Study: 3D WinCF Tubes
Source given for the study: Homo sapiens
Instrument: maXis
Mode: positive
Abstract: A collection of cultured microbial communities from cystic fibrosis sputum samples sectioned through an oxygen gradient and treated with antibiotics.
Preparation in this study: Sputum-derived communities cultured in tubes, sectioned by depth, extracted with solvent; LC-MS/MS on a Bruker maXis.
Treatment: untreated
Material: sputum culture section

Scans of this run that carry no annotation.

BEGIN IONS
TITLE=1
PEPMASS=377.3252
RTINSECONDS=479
143.0834 999
183.0857 507
225.0893 463
172.1190 441
269.2302 441
149.1066 419
182.0060 419
202.1246 419
145.0947 404
306.1525 404
356.2255 404
144.0805 389
189.0895 389
205.1571 382
213.0853 382
316.2165 382
196.1021 375
130.0877 360
190.0886 353
321.1243 338
107.0666 330
195.0854 323
END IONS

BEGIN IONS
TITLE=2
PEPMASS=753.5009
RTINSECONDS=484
388.2480 999
389.2502 284
184.0724 145
390.2519 107
573.4793 79
138.0559 59
349.9577 59
140.0720 52
384.2856 51
694.5349 51
276.1146 48
146.9821 46
186.0702 46
194.1224 46
697.4666 46
473.3277 45
194.1418 45
313.3578 45
441.2296 45
608.6113 45
288.9372 43
302.1989 43
END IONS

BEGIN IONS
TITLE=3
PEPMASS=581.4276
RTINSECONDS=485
302.2094 999
303.2117 334
579.3175 145
190.0776 144
339.2161 96
353.1558 92
504.3317 92
520.3316 84
155.1084 82
314.3601 82
543.4783 80
117.0885 79
140.0791 79
157.8113 79
184.0663 78
307.1902 78
155.0713 76
186.0675 76
343.2344 76
505.2607 75
396.3503 74
494.4211 74
END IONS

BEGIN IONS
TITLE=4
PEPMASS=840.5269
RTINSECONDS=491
782.5630 999
184.0733 843
723.4896 389
783.5632 337
186.0764 260
577.5217 198
784.5765 198
124.9952 181
163.1195 164
838.6829 162
97.0950 160
588.9742 148
471.3704 137
776.5792 135
143.0712 133
517.4015 131
701.3231 129
838.6459 129
697.4591 125
446.2965 123
575.6053 121
233.9737 119
END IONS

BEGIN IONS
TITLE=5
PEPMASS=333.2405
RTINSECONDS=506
224.1262 999
195.0883 140
95.0840 134
109.0969 101
93.0652 79
149.0461 69
209.1081 69
152.1074 66
149.0630 64
110.0597 61
182.1215 60
191.1729 60
180.1363 58
240.2643 57
150.1012 56
162.0499 56
188.1041 56
172.1687 55
154.1221 54
109.0692 53
136.1124 50
164.1011 50
END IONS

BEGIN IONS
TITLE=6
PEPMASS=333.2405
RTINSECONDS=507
224.1277 999
195.0884 173
152.1036 119
108.0770 115
120.0540 91
153.0725 88
209.1043 88
127.0358 85
95.0830 84
233.1805 81
98.9827 79
274.1815 74
221.2230 72
150.0963 65
166.0959 65
194.0753 64
195.1235 64
218.0853 62
227.2000 62
263.1169 61
148.0889 60
235.1093 58
END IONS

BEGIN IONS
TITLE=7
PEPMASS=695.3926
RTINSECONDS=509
695.3871 999
185.0628 153
606.3577 143
664.5004 141
124.9962 136
315.2242 136
321.1815 136
339.2856 136
444.8617 131
482.6895 131
504.3093 131
552.5090 131
408.0951 127
333.2406 124
534.3227 124
282.1452 120
521.3115 117
184.0720 115
432.2068 115
575.4197 115
550.3400 112
468.1995 110
END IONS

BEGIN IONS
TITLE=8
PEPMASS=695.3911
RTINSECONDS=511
695.3918 999
333.2491 210
181.1329 150
120.9663 134
282.2955 127
147.1156 125
184.0798 123
266.1439 123
551.4973 119
200.9564 117
463.2960 115
656.3727 115
485.6552 113
526.2934 113
575.5916 113
339.2857 109
529.0012 109
619.4288 107
314.2720 105
388.1103 103
162.9978 101
280.2352 99
END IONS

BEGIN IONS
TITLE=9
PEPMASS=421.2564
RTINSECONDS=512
421.2596 999
153.0531 426
309.1329 326
171.1380 260
154.0587 158
118.1081 140
99.0381 136
101.1144 128
227.1221 122
235.0636 122
171.0645 119
184.0707 119
172.1415 117
283.2448 115
178.0505 113
297.1725 113
202.1614 111
111.9574 109
197.1280 107
95.0452 106
193.0477 102
191.1756 100
END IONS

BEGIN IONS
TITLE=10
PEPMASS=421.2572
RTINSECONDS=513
421.2581 999
171.1347 476
153.0517 470
309.1314 299
184.0738 284
154.0552 159
361.2334 124
153.0741 116
311.1415 104
87.0404 101
185.0845 98
405.3290 96
355.0450 93
363.2411 93
157.1079 92
195.9437 90
155.0936 88
198.9549 88
133.1003 87
149.0228 85
127.1054 84
252.1193 84
END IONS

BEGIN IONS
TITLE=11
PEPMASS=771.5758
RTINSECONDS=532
184.0715 999
629.5513 230
760.5848 187
769.5513 187
627.5368 186
761.5814 149
632.5742 143
430.2829 138
331.2779 124
339.2872 119
363.2008 119
133.0911 118
756.5361 118
768.5689 116
724.4912 111
333.2346 110
603.5240 110
709.5391 105
769.5977 100
198.0838 98
233.1202 98
185.0726 97
END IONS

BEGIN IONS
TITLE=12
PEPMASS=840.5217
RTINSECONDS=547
184.0725 999
782.5616 474
783.5638 189
577.5176 184
837.6644 168
724.4795 159
723.4884 145
784.5771 145
836.5309 132
836.6764 132
86.0996 124
101.1064 111
185.0784 108
782.4014 108
205.1145 107
837.5876 107
838.6225 106
779.4714 103
204.0880 98
105.1071 95
599.5093 95
146.9820 92
END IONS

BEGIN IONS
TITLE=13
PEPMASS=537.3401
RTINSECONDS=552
537.3368 999
282.2806 330
213.0770 271
252.1190 265
254.1345 243
193.0434 233
475.3011 231
254.1784 221
236.1256 215
535.3263 209
209.1170 207
477.3206 203
423.2005 201
204.1364 162
272.1494 162
89.0476 158
195.0593 156
248.1297 156
123.0414 154
278.1404 150
309.1388 140
81.0328 138
END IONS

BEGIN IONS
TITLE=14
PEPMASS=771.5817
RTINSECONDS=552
184.0711 999
760.5847 279
629.5454 209
769.5563 169
628.5371 167
164.0136 150
768.5524 146
726.5181 125
761.5931 124
627.5267 122
630.5450 117
713.6807 106
723.5034 101
604.5481 98
631.5800 98
632.5735 94
120.9729 92
605.4869 90
164.1393 89
520.5085 89
432.1987 88
203.1860 85
END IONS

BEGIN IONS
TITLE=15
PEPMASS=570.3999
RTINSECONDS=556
251.0907 999
205.0857 320
233.0784 262
269.1041 226
206.0855 146
86.0934 112
177.0899 110
413.2596 105
290.1414 102
251.1543 97
462.2781 97
145.0852 95
187.0684 95
332.1576 93
101.0664 92
237.1377 92
223.1461 90
283.2654 90
96.0752 89
159.0773 89
222.9086 89
253.0987 89
END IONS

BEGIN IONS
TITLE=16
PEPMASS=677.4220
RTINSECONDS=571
677.4250 999
505.2762 332
617.4082 273
674.4680 200
675.4497 156
279.0832 123
353.2675 117
142.1214 102
335.2545 101
562.3292 99
192.1109 98
280.0813 98
151.0987 95
162.0622 95
619.3681 95
330.1312 91
268.1155 89
675.3865 89
391.2724 88
482.2912 88
277.2310 86
437.3291 85
END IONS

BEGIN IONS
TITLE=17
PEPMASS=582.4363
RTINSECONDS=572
238.1070 999
256.1172 284
579.3956 203
235.0632 185
195.1343 144
368.2496 142
210.1124 136
239.1013 136
181.0499 132
149.1356 127
182.0406 125
338.9775 125
365.1423 125
472.2728 125
340.2840 123
131.0439 121
204.1075 121
287.1284 121
181.0737 119
228.1355 119
268.0992 119
196.0880 117
END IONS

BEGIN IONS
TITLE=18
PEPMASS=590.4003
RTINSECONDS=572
590.4009 999
478.2758 441
310.3083 245
366.1527 241
588.4933 174
587.5419 158
587.4042 137
135.0913 134
442.7585 134
479.2637 132
367.1317 127
179.1341 122
267.1172 118
461.2511 116
193.1180 115
184.0709 113
223.2141 113
251.2295 111
360.7869 111
250.0901 109
203.1047 108
282.1480 108
END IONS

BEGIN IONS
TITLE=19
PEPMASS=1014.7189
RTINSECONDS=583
560.3932 999
561.3942 318
558.3738 151
478.3199 96
477.3205 95
562.3989 93
563.3530 93
564.3613 73
558.4790 51
1012.7302 45
559.3751 42
104.1209 41
255.1900 39
184.0741 35
197.0804 34
869.6822 34
203.1254 34
555.4243 34
146.9732 33
235.1548 33
367.2843 32
500.3923 32
END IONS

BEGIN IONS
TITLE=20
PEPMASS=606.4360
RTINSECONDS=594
276.1589 999
322.1660 949
336.1807 754
434.2843 687
217.1234 487
235.1330 461
606.4337 372
259.1517 315
494.3048 277
258.1490 264
277.1644 258
364.1754 245
435.2980 210
190.1215 195
304.1488 192
121.0996 159
175.1155 153
323.1652 138
505.3477 138
143.0772 135
111.0420 133
246.1259 133
END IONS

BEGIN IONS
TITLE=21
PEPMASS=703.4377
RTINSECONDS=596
703.4418 999
361.3298 593
184.0708 548
360.3249 345
532.3010 268
362.3284 258
295.1094 250
323.1165 240
643.4161 235
242.2858 208
700.4713 198
112.1172 196
107.0460 188
563.3991 188
53.9498 179
231.1179 176
356.0753 169
326.1883 159
399.3236 156
173.0932 154
263.2070 151
366.1309 151
END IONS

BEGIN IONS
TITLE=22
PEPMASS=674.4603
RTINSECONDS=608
674.4612 999
294.1303 722
335.2185 582
671.4836 495
672.4600 489
672.4884 361
239.0872 341
248.1247 305
672.4715 293
312.1467 277
421.2576 255
101.0673 237
295.1357 235
391.2812 235
237.0775 205
615.4460 199
611.4695 175
656.4882 161
392.2860 160
209.0849 158
151.0729 154
422.2751 154
END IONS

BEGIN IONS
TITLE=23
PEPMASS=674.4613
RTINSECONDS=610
674.4580 999
671.4836 449
335.2217 334
391.2779 319
294.1333 314
672.4934 310
421.2553 203
175.0732 129
477.3243 125
478.3214 124
672.4341 113
237.0760 112
295.1374 111
250.1372 107
127.9559 102
141.0907 101
320.2232 101
293.1736 99
414.2575 99
456.2958 98
101.0672 97
614.4327 97
END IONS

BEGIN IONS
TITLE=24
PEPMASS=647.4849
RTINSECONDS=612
647.4847 999
645.4857 173
264.2701 122
335.2161 117
336.2227 90
293.2151 80
645.5804 80
644.4621 68
264.3111 60
247.1752 59
409.3123 55
95.0887 52
194.0585 51
265.2733 51
242.2834 50
335.2542 49
410.3023 48
325.2375 47
144.1193 44
155.1008 44
283.2880 44
289.1702 44
END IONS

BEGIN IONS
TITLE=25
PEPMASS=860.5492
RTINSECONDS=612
860.5507 999
858.5306 556
581.2384 283
415.1733 252
471.2390 247
577.5056 205
800.5242 196
268.1743 181
794.0820 174
378.1957 170
184.0757 167
193.1485 167
124.9938 160
342.1657 155
527.2910 155
178.1193 153
483.0121 153
714.6412 153
101.0683 148
528.3075 148
325.9011 146
783.5411 146
END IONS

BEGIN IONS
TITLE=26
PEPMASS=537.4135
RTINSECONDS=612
537.4138 999
282.2746 370
255.1558 328
264.2657 157
354.8085 153
95.0800 149
346.7776 149
79.0796 146
256.2582 140
189.1550 138
534.3943 138
211.0154 135
138.0908 131
454.8070 125
317.2742 120
197.1111 114
253.1364 114
313.3538 114
131.0645 111
409.1716 111
268.0246 109
281.3015 109
END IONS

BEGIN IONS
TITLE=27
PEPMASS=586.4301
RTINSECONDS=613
211.0584 999
193.0472 649
177.0898 481
213.0775 434
212.0597 386
165.0527 366
95.0781 244
584.6083 190
195.0682 169
335.2205 169
337.2336 167
441.3348 154
545.4630 147
545.3622 144
204.1020 135
97.0989 133
193.1214 133
135.0475 131
165.0729 131
137.0555 126
149.0574 126
256.2646 126
END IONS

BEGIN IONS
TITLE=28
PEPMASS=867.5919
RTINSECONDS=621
390.1891 999
791.5849 502
506.2729 438
372.1786 401
808.6082 399
446.2490 383
326.1698 348
464.2735 298
447.2531 274
808.5696 229
749.4923 220
86.0914 213
248.1700 213
637.3998 213
199.1958 202
525.8639 199
287.1117 189
592.3555 189
867.5961 183
432.2157 181
223.1310 170
603.5747 170
END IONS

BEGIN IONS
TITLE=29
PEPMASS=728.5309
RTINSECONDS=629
279.0861 999
297.0966 761
280.0883 391
184.0741 273
290.1411 214
409.2103 205
235.1006 203
669.4349 189
261.0649 177
606.5486 165
207.0999 164
605.5623 154
519.4832 150
121.0995 148
627.5190 148
152.9101 140
628.5458 140
191.0654 138
670.4366 138
250.1846 136
144.0691 134
337.2942 134
END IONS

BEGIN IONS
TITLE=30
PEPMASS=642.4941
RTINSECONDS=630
253.0703 999
181.0487 641
209.0822 360
254.0722 205
163.0708 200
207.0623 166
191.0692 157
235.0604 157
225.0743 132
277.2179 119
181.0854 93
313.2667 90
271.0793 82
227.1279 81
139.1108 78
135.0798 74
210.0819 74
535.3207 74
635.4413 74
93.0689 71
180.8946 65
188.0302 65
END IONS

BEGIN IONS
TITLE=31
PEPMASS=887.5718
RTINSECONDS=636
887.5688 999
885.6013 189
884.6279 154
388.2761 150
720.5156 137
548.3599 120
85.0965 107
194.1973 107
111.0443 99
782.6353 99
127.8550 98
152.0094 94
197.0416 94
207.2048 94
283.0177 93
387.2746 93
411.1972 91
513.2367 91
221.0930 90
226.9485 90
335.2261 90
718.1058 90
END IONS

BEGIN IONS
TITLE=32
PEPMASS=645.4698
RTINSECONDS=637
645.4714 999
253.0692 147
323.2933 147
313.2785 144
264.2669 142
207.0660 103
163.0736 90
535.3227 81
133.0840 81
181.0485 80
235.0605 66
144.0787 61
536.3282 61
96.0887 61
109.0973 59
135.1168 58
312.2871 58
521.3924 57
280.2314 55
95.0819 54
70.0121 52
301.2813 52
END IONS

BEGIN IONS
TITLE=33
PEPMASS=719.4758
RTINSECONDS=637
264.2668 999
719.4677 764
184.0710 477
265.2801 235
264.3198 227
658.4693 192
185.0798 183
394.2194 176
265.0700 169
607.3491 169
716.5054 165
282.2821 163
323.1578 163
519.4966 158
211.0558 150
605.5427 149
606.5556 149
536.5181 145
636.4757 145
537.4963 139
252.2692 132
341.1588 132
END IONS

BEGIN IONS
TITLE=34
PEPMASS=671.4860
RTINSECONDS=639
671.4846 999
333.2005 101
119.0828 100
669.4199 84
109.1003 77
669.9785 66
339.2860 62
149.1333 59
335.2145 57
79.0513 49
119.1061 45
607.5617 44
494.3673 43
534.4261 42
120.0910 42
135.1214 41
385.2834 41
281.2924 40
351.2066 40
669.3539 40
127.1074 40
369.1038 40
END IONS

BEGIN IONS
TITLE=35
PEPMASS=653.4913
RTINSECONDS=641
653.4935 999
264.2676 138
282.2828 138
198.8622 119
301.2194 109
192.8944 107
623.7945 107
101.0723 99
131.0827 98
233.0865 98
97.0637 96
187.0774 96
321.2418 96
341.2900 94
537.5436 93
323.1651 91
177.1602 90
337.1904 90
391.3671 90
283.0773 88
283.2679 88
324.1772 88
END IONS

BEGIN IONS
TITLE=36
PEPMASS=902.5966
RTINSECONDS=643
902.5979 999
899.5980 624
349.1275 442
846.5573 379
407.2118 367
423.2000 367
900.5964 288
184.0715 261
479.2648 249
283.9979 245
406.2048 245
743.4094 245
651.4133 241
369.1472 237
299.0566 233
175.1235 225
568.9951 225
294.2018 221
386.1582 221
732.4796 221
842.5593 221
670.4112 217
END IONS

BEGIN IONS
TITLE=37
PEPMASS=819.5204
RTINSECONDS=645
819.5189 999
184.0723 511
816.5533 448
817.5576 200
323.1102 192
283.1190 170
374.1640 156
760.5037 147
325.1295 144
305.1008 143
761.4989 137
362.1663 128
759.5031 128
431.1485 108
124.0850 105
207.1348 105
704.4620 104
260.1005 98
259.0963 96
537.4092 95
241.0501 93
392.1732 93
END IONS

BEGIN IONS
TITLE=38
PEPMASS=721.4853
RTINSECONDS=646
721.4834 999
184.0714 791
719.4655 612
264.2674 318
605.5526 230
249.0795 173
249.1070 153
661.4676 149
341.1603 139
248.2575 133
604.5590 133
295.0783 131
603.5312 131
126.0940 130
577.5021 130
50.9934 128
233.1712 128
235.0540 124
268.1057 124
335.2217 124
229.1273 122
253.0773 122
END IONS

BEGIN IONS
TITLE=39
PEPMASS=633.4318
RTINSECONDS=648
633.4352 999
521.3045 348
522.3315 184
277.2212 118
630.5847 102
631.4734 96
254.1019 95
195.0661 92
508.9978 83
155.1725 77
162.0681 77
204.0480 77
264.2690 76
293.2204 74
631.4951 74
241.0718 70
373.0786 70
253.1205 69
595.5627 69
631.5385 69
147.0117 68
483.3266 68
END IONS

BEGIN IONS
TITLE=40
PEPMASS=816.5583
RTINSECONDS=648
816.5524 999
184.0709 847
323.1127 819
814.5512 492
379.1774 445
305.1033 317
813.5573 251
362.1660 240
321.1561 216
293.1772 201
283.1124 198
753.5424 198
700.4780 183
290.1689 172
277.1003 170
324.1134 166
333.1674 165
760.5056 163
301.0847 150
759.5045 150
756.5271 148
287.0871 145
END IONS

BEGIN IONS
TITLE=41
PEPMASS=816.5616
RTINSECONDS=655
816.5654 999
184.0730 754
323.1114 589
814.5483 336
759.4992 290
281.1037 230
104.1049 191
379.1751 159
453.2464 154
320.1518 143
321.1511 143
216.9187 141
277.1060 140
293.1681 129
282.1009 124
391.2691 124
265.1333 123
491.3102 120
435.2472 106
515.3154 106
245.0866 99
742.2892 99
END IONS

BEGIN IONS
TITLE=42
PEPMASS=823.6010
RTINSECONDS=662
374.1635 999
334.1660 659
448.2344 420
352.1769 410
392.1688 351
821.5468 348
332.1474 346
767.5428 268
350.1649 262
820.5340 260
306.1745 257
375.1657 254
265.1044 238
284.1243 238
687.4679 217
313.1187 214
302.1678 198
333.1553 198
283.1137 195
379.1820 193
449.2266 193
464.3087 185
END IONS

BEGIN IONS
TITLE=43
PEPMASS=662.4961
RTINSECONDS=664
662.4948 999
550.3706 263
660.6472 203
420.3065 161
551.3785 131
466.3151 128
151.8548 103
290.1750 103
228.0425 97
431.1736 97
215.1271 95
266.1435 94
181.1219 91
393.0756 91
477.3188 91
562.3802 91
337.1534 89
371.1958 88
554.3665 88
375.2127 86
488.1504 83
407.4242 81
END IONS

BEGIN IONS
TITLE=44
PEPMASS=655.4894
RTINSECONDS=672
655.4887 999
306.2408 213
136.0913 191
146.1140 186
376.2451 186
159.1072 164
117.0839 161
482.3784 161
295.2184 159
176.0663 151
590.5181 151
225.0799 149
226.0713 149
318.8729 149
256.0925 144
652.4658 144
215.1795 141
264.8476 141
284.2555 141
477.3107 141
309.2136 139
143.0995 136
END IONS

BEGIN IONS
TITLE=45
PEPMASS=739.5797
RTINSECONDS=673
251.0917 999
269.1007 957
308.1488 492
381.2284 204
233.0790 157
252.0940 105
270.1001 98
309.1540 95
290.1362 94
205.0835 87
181.0446 84
262.1437 78
306.1302 70
348.1470 69
630.3958 56
438.2806 53
271.1086 53
311.1111 49
177.0939 44
258.1440 44
187.0757 43
244.1301 43
END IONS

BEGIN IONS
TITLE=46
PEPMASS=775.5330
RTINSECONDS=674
775.5279 999
270.1014 167
184.0727 143
252.0935 139
383.2236 132
138.1028 121
663.4078 98
269.1067 96
134.0167 92
703.4610 91
308.2984 90
176.0636 88
98.0650 87
99.0755 87
117.0882 87
264.0912 87
195.0010 85
307.0675 83
281.1137 81
635.5209 81
713.4772 80
280.0847 79
END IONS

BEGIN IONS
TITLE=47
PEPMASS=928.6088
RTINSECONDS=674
928.6077 999
808.5842 200
127.0894 151
274.2962 132
392.1913 130
758.5416 130
871.6111 128
390.1997 123
869.6216 119
87.0384 117
298.1802 115
703.4452 115
451.2355 113
715.3262 113
353.1027 111
663.2697 111
846.1529 111
144.0762 108
212.0966 108
281.1870 108
393.0241 104
658.4813 104
END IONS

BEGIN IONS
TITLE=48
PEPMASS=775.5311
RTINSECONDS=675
775.5327 999
184.0731 311
308.0879 152
477.3276 134
307.0807 117
773.5665 99
657.5386 96
234.7404 93
425.2747 88
185.0761 84
124.9916 83
236.1008 82
142.9570 80
168.0074 80
335.2148 78
152.0926 75
512.3672 75
269.0670 73
252.0969 71
663.4294 71
165.0062 70
486.3689 70
END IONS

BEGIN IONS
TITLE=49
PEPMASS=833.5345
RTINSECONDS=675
830.5743 999
833.5361 946
295.1169 639
831.5809 509
184.0699 454
770.5455 228
829.5620 210
296.1157 203
346.1671 189
281.0459 179
774.5546 177
775.5322 163
771.5544 153
395.1199 147
221.0839 142
213.1084 140
142.9451 134
143.0782 132
226.9512 124
358.0748 124
416.9611 122
139.0339 120
END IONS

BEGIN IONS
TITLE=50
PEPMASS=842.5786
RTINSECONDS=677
842.5786 999
783.6132 306
184.0717 206
762.6165 206
560.0451 186
784.6085 177
86.0934 165
731.4755 152
366.7972 150
124.0844 147
273.1259 147
207.1238 145
145.0828 143
317.2250 143
439.3068 143
806.6240 143
291.1526 140
204.1278 138
649.4644 138
365.1790 136
309.1449 131
311.2100 131
END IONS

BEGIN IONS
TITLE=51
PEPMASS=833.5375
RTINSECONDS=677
830.5719 999
831.5756 609
184.0741 512
346.1646 368
295.1157 335
833.5372 287
829.5814 256
364.1769 243
356.0731 229
249.1389 225
259.1007 210
185.0628 190
773.5524 181
463.2831 174
747.4891 172
336.0564 163
243.1385 152
366.2247 150
407.2241 146
355.0760 143
777.6019 141
547.3873 139
END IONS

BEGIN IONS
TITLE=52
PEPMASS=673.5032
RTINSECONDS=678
673.4998 999
79.0124 147
151.0134 147
327.2087 142
175.1471 140
337.9611 140
284.1855 138
177.1285 134
534.4233 131
480.4250 129
283.2646 127
501.8521 125
134.0168 123
233.1594 123
311.2307 123
546.7126 123
420.9079 120
167.0372 118
260.9832 118
335.2148 118
372.8101 118
211.0588 116
END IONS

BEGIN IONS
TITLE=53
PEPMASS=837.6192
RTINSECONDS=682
364.1768 999
346.1649 878
347.1667 261
328.1497 216
365.1831 160
300.1624 132
318.1717 131
366.1806 126
476.2942 116
834.5488 114
835.5515 110
272.1631 106
477.3088 103
184.0712 99
295.1259 91
536.3231 86
348.1691 78
203.1235 75
200.1286 73
424.1894 72
274.1551 65
357.0820 62
END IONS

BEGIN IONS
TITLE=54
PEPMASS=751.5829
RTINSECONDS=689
320.1505 999
321.1529 266
338.1605 150
748.5253 114
749.5363 110
302.1369 107
274.1442 93
256.1331 91
667.5331 55
322.1558 52
450.2864 51
688.5110 47
184.0757 41
284.1277 39
292.1580 37
228.1347 37
451.2868 36
747.4976 34
293.1612 32
747.5403 32
173.0606 30
432.2645 30
END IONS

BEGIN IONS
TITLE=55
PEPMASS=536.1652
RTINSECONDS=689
282.0542 999
299.0610 761
281.0503 710
282.2775 684
147.0639 682
149.0441 582
359.0305 413
344.9804 361
301.0646 259
167.0520 237
239.0907 227
301.8064 210
346.9729 197
415.0323 197
299.3085 190
221.0888 175
417.0371 173
300.0564 171
283.2763 154
431.3970 150
301.1161 141
283.3096 137
END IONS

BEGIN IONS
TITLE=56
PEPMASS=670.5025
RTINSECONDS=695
670.5032 999
558.3754 284
560.3769 164
667.5958 142
249.1859 137
331.2305 126
307.2282 119
158.9721 115
184.9140 115
341.3758 115
101.0684 110
283.2614 108
271.1844 106
337.2416 106
227.0651 104
298.0228 104
485.2475 104
632.1786 104
497.3733 102
373.0444 101
277.0559 99
284.2727 99
END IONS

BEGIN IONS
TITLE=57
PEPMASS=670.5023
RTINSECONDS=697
670.5037 999
558.3779 343
446.2499 112
559.3832 74
177.0860 57
239.0907 54
337.2257 53
273.1915 36
667.6022 36
205.1401 32
276.1223 32
118.0887 31
293.2159 28
527.0092 28
358.2469 28
576.4117 28
109.0941 27
205.1059 27
221.0721 26
265.1814 25
291.1920 25
203.1263 25
END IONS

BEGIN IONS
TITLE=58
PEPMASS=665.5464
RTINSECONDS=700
276.1220 999
204.1375 655
277.1253 233
294.1354 200
174.1262 144
662.4639 136
250.1474 135
121.0613 127
248.1304 123
558.3699 105
202.1212 103
663.4764 102
135.0852 96
138.0231 91
140.9107 86
278.1289 86
166.0625 75
178.1379 75
283.2759 72
296.1587 70
177.1290 69
125.0916 68
END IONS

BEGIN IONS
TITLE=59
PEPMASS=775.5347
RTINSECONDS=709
775.5305 999
184.0692 270
773.5484 208
265.0719 178
308.0896 148
333.1545 143
477.3496 143
284.0985 139
575.4243 139
112.1173 135
124.0799 135
279.0847 130
321.3239 130
709.6552 128
665.4043 126
176.0692 116
223.0956 116
399.4232 116
453.9048 116
195.0097 113
305.1065 113
469.3743 113
END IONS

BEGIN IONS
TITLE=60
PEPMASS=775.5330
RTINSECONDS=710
775.5327 999
663.4041 263
265.0718 191
369.2720 144
283.0811 141
323.9089 141
164.1519 130
219.1345 124
336.9423 124
291.1139 117
771.6345 117
165.1135 114
455.2906 114
264.8836 112
302.0619 112
147.1131 110
597.4664 108
721.6467 106
773.6118 106
191.0958 105
336.1509 105
378.2148 103
END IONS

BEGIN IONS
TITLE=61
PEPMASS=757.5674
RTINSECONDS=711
757.5715 999
184.0726 584
299.0582 127
355.0658 113
645.4402 100
371.1211 93
431.2431 83
297.0898 79
371.0986 69
214.1543 61
264.0913 60
219.2138 59
156.0082 58
646.4373 58
173.1872 57
231.1934 57
359.0167 57
409.2036 57
573.5463 57
651.6791 57
115.1119 57
185.0699 57
END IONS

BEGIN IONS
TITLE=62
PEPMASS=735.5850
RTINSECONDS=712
391.2595 999
522.3979 406
652.5290 353
521.3923 317
184.0724 285
735.5903 279
392.2637 253
539.4011 199
489.4996 165
279.1329 160
233.1319 146
276.1168 142
283.8067 139
393.2590 137
152.0807 120
521.5103 118
409.2716 116
340.2928 114
391.1939 114
732.5220 112
303.1271 110
382.2730 110
END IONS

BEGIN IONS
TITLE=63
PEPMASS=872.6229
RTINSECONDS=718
872.6302 999
870.6166 766
323.1151 750
808.5812 361
81.0292 325
379.1730 309
509.3087 309
54.9754 305
450.3334 285
300.8093 281
361.1541 281
510.3116 277
326.1564 253
404.2732 253
291.2296 249
117.0885 241
808.7090 241
379.0584 233
290.1653 229
382.1610 229
592.3325 229
226.9545 225
END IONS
